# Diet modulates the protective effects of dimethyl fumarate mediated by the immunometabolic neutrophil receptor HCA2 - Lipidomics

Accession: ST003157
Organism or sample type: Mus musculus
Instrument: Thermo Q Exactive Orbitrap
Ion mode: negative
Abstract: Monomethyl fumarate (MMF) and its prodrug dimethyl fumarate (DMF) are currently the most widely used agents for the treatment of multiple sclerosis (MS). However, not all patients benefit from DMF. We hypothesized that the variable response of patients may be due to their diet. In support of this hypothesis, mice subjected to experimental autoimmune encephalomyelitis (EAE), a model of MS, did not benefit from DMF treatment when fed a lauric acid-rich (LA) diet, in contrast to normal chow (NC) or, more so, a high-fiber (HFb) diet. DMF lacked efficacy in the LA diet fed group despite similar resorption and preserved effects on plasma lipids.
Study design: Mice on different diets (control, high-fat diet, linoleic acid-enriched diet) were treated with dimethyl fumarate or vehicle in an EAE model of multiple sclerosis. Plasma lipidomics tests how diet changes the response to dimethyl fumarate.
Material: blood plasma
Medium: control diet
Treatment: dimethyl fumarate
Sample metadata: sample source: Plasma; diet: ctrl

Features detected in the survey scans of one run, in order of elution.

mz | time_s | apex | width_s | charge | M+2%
1675.543 | 966 | 3.9e4 | 15 | - | -
920.677 | 968 | 1.6e5 | 19 | 1 | -
858.639 | 968 | 7.4e4 | 16 | - | -
668.622 | 968 | 7.2e4 | 14 | 1 | -
757.626 | 968 | 3.8e4 | 7 | - | -
1053.765 | 970 | 7.4e4 | 9 | 1 | -
876.614 | 971 | 3.1e5 | 12 | 1 | -
944.602 | 971 | 1.6e5 | 10 | 1 | 21
1012.589 | 971 | 1.3e5 | 12 | 1 | -
1080.576 | 971 | 1.0e5 | 12 | 1 | 21
1148.564 | 971 | 7.5e4 | 10 | 1 | -
1216.550 | 971 | 6.5e4 | 10 | 1 | -
1352.524 | 971 | 3.8e4 | 10 | 1 | -
859.663 | 973 | 6.6e5 | 10 | 1 | 17
978.652 | 973 | 2.7e5 | 10 | 1 | 24
886.702 | 973 | 2.4e5 | 10 | 1 | 20
856.693 | 973 | 1.2e5 | 10 | - | -
1046.640 | 973 | 9.4e4 | 10 | 1 | -
770.609 | 973 | 9.0e4 | 12 | 1 | -
1090.854 | 973 | 8.9e4 | 10 | 1 | -
730.579 | 973 | 6.4e4 | 14 | - | -
1114.629 | 973 | 5.5e4 | 10 | 1 | -
924.617 | 973 | 4.6e4 | 8 | - | -
958.577 | 973 | 4.4e4 | 9 | - | -
956.654 | 973 | 4.2e4 | 10 | - | -
1182.615 | 973 | 3.6e4 | 10 | - | -
1284.539 | 973 | 3.6e4 | 14 | - | -
741.867 | 973 | 3.6e4 | 31 | - | -
828.697 | 975 | 4.8e5 | 11 | 1 | 15
756.595 | 975 | 4.3e5 | 13 | 1 | -
678.607 | 975 | 2.3e5 | 11 | 1 | 18
942.690 | 975 | 1.7e5 | 11 | 1 | 19
864.675 | 975 | 1.5e5 | 11 | 1 | 44
632.601 | 975 | 1.4e5 | 11 | 1 | -
900.612 | 975 | 1.2e5 | 16 | 1 | -
693.549 | 975 | 1.2e5 | 10 | 1 | -
924.674 | 975 | 1.1e5 | 14 | - | -
695.598 | 975 | 8.4e4 | 11 | 1 | -
894.664 | 975 | 8.2e4 | 15 | 1 | -
668.579 | 975 | 7.8e4 | 9 | - | -
968.601 | 975 | 7.2e4 | 14 | 1 | -
1036.589 | 975 | 7.1e4 | 12 | 1 | -
960.565 | 975 | 6.6e4 | 12 | 1 | -
1057.751 | 975 | 6.5e4 | 13 | - | -
1056.744 | 975 | 6.0e4 | 14 | - | -
931.728 | 975 | 6.0e4 | 11 | 1 | -
1010.679 | 975 | 5.6e4 | 9 | - | -
1104.576 | 975 | 4.8e4 | 14 | 1 | -
958.749 | 975 | 4.2e4 | 12 | - | -
992.664 | 975 | 4.0e4 | 12 | - | -
892.693 | 975 | 3.7e4 | 9 | - | -
1172.566 | 975 | 3.6e4 | 14 | 1 | -
824.582 | 978 | 8.2e4 | 13 | 1 | -
892.569 | 978 | 4.1e4 | 14 | 1 | -
832.625 | 980 | 2.7e5 | 17 | 1 | -
1510.942 | 980 | 6.6e4 | 12 | 1 | 38
922.695 | 982 | 2.3e5 | 22 | 1 | -
990.682 | 982 | 4.1e4 | 22 | - | -
785.629 | 984 | 4.2e4 | 10 | 1 | -
723.597 | 985 | 4.0e5 | 13 | 1 | 13
791.585 | 985 | 1.9e5 | 10 | 1 | 12
820.648 | 985 | 1.1e5 | 24 | 1 | 16
859.574 | 985 | 1.1e5 | 8 | 1 | -
1010.574 | 985 | 8.9e4 | 11 | 1 | -
927.561 | 985 | 7.5e4 | 8 | 1 | -
712.647 | 985 | 6.7e4 | 27 | 1 | -
666.644 | 985 | 6.6e4 | 11 | 1 | -
1078.561 | 985 | 6.5e4 | 11 | 1 | -
995.549 | 985 | 6.3e4 | 8 | 1 | -
1146.549 | 985 | 5.3e4 | 11 | - | -
1063.537 | 985 | 5.3e4 | 8 | 1 | -
1214.537 | 985 | 4.2e4 | 8 | 1 | -
1131.524 | 985 | 4.1e4 | 8 | - | -
1199.512 | 985 | 3.8e4 | 8 | 1 | -
874.599 | 987 | 1.8e5 | 11 | 1 | -
942.586 | 987 | 9.2e4 | 11 | 1 | -
682.638 | 987 | 6.7e4 | 8 | 1 | -
972.740 | 987 | 4.7e4 | 11 | - | -
728.645 | 987 | 4.0e4 | 9 | - | -
732.595 | 989 | 1.8e5 | 12 | 1 | -
902.629 | 989 | 1.1e5 | 10 | 1 | -
1018.746 | 989 | 9.4e4 | 13 | 1 | -
678.643 | 989 | 8.2e4 | 14 | 1 | -
724.648 | 989 | 7.1e4 | 14 | 1 | -
970.617 | 989 | 5.2e4 | 10 | - | -
698.875 | 989 | 4.7e4 | 35 | - | -
800.583 | 989 | 4.0e4 | 12 | - | -
654.607 | 989 | 4.0e4 | 9 | - | -
565.127 | 989 | 4.0e4 | 83 | - | -
834.642 | 990 | 4.3e5 | 13 | 1 | 16
736.648 | 990 | 3.3e5 | 11 | 1 | 16
808.522 | 990 | 2.5e5 | 11 | 1 | 98
774.529 | 990 | 1.6e5 | 13 | 1 | -
706.637 | 990 | 1.6e5 | 11 | 1 | -
940.800 | 990 | 1.6e5 | 11 | 1 | 20
774.560 | 990 | 1.3e5 | 11 | 1 | 63
1020.745 | 990 | 1.2e5 | 13 | 1 | -
812.516 | 990 | 9.8e4 | 11 | 1 | -
1330.214 | 990 | 8.6e4 | 7 | - | -
1341.246 | 990 | 8.1e4 | 8 | - | -
